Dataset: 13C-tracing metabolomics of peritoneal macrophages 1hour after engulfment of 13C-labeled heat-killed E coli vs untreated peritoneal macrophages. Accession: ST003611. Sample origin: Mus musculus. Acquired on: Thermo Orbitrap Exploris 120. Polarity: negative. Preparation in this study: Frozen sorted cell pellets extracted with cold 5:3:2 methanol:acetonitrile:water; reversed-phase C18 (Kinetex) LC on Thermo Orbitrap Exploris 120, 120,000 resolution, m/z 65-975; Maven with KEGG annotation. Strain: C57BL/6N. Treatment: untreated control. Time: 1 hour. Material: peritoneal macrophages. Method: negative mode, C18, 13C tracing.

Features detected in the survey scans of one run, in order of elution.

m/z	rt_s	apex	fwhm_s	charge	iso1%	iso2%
265.148	226	1.0e5	2	-	-	-
200.945	226	8.3e4	4	-	-	-
371.244	226	7.3e4	1	-	-	-
238.912	226	2.8e5	2	-	-	-
311.169	226	2.6e5	3	-	-	-
285.207	226	2.4e5	1	-	-	-
236.916	226	2.3e5	2	-	-	-
161.914	226	1.4e5	4	-	-	-
356.848	226	1.3e5	2	1	25	-
180.941	226	1.3e5	2	-	-	-
292.900	226	1.1e5	1	-	-	-
317.922	226	9.4e4	1	-	-	-
301.907	226	9.3e4	2	-	-	-
240.908	226	9.2e4	2	-	-	-
215.165	226	8.9e4	1	-	-	-
256.922	226	8.7e4	2	-	-	-
98.972	226	7.1e5	2	-	-	-
213.150	226	5.4e5	1	-	-	-
178.945	226	2.2e5	2	-	-	-
278.870	226	2.0e5	2	-	-	-
156.997	226	1.2e5	2	-	-	-
354.852	226	1.2e5	2	-	-	-
316.890	226	7.7e4	4	-	-	-
238.892	226	7.3e4	2	-	-	-
352.856	226	1.5e5	2	-	-	-
227.165	226	1.1e5	2	-	-	-
158.993	226	9.4e4	2	-	-	-
313.239	226	8.6e4	3	-	-	-
258.918	226	7.3e4	2	-	-	-
274.879	227	2.3e5	4	-	-	-
143.108	227	1.3e5	5	-	-	-
88.988	227	2.9e5	13	-	-	-
157.123	227	8.2e5	2	1	8	-
135.895	227	4.0e5	9	-	-	-
325.184	227	1.4e5	4	1	29	-
327.254	227	1.3e5	1	-	-	-
241.181	227	7.8e4	2	-	-	-
341.270	227	7.6e4	1	-	-	-
132.900	228	1.8e5	9	-	-	-
257.176	228	1.6e5	1	-	-	-
315.254	228	1.5e5	2	-	-	-
255.197	228	1.7e5	2	1	16	-
763.561	228	1.3e5	4	-	-	-
171.139	228	5.3e5	2	1	12	-
582.378	229	3.4e5	5	1	31	9
271.228	229	9.7e4	4	-	-	-
369.301	229	9.8e4	1	-	-	-
176.895	229	8.6e4	15	-	-	-
185.155	229	1.7e5	2	-	-	-
339.003	229	9.5e4	9	-	-	-
584.357	229	8.7e4	5	1	52	-
192.911	230	3.0e5	22	-	-	-
273.883	231	1.5e5	18	-	-	-
132.923	231	8.4e4	8	-	-	-
272.883	231	7.0e5	35	-	-	-
299.045	231	7.0e4	11	-	-	-
137.892	231	1.8e5	15	-	-	-
196.904	231	8.2e4	20	-	-	-
114.934	232	3.6e5	11	-	-	-
199.170	232	2.1e5	4	1	13	-
196.910	232	8.9e4	20	-	-	-
178.973	233	1.0e5	17	-	-	-
161.100	233	8.4e4	15	-	-	-
350.861	233	7.2e4	15	-	-	-
78.959	234	1.4e5	16	-	-	-
197.903	235	7.2e4	23	-	-	-
294.831	236	3.7e5	7	-	-	-
218.844	236	1.6e5	9	-	-	-
219.851	236	1.1e5	22	-	-	-
214.859	236	7.9e4	8	-	-	-
96.970	236	7.2e5	9	-	-	-
216.854	236	6.8e5	10	-	-	-
295.831	236	9.5e4	8	-	-	-
174.947	237	7.3e4	11	-	-	-
196.895	237	2.6e5	7	-	-	-
217.854	237	1.7e5	10	-	-	-
236.887	237	9.5e4	12	-	-	-
117.929	238	7.1e5	15	-	-	-
237.871	239	9.6e4	20	-	-	-
88.988	239	2.1e5	5	-	-	-
340.796	239	8.9e4	10	-	-	-
106.041	239	1.9e5	2	-	-	-
80.917	240	6.1e5	3	-	-	-
234.872	240	8.7e4	50	-	-	-
201.906	241	8.0e4	16	-	-	-
256.846	242	1.7e5	14	-	-	-
220.914	243	1.6e5	50	-	-	-
282.958	244	8.1e4	28	-	-	-
304.940	245	6.7e4	11	-	-	-
270.942	245	1.5e5	8	-	-	-
162.960	245	8.6e4	10	-	-	-
127.001	245	3.9e5	5	-	-	-
328.984	245	1.0e5	12	-	-	-
176.984	245	6.7e4	19	-	-	-
99.006	245	4.3e5	6	1	3	-
246.981	245	2.4e5	19	1	7	-
286.974	245	1.7e5	10	-	-	-
368.977	245	8.5e4	10	-	-	-
434.949	245	7.7e4	5	-	-	-
392.938	245	7.1e4	7	-	-	-
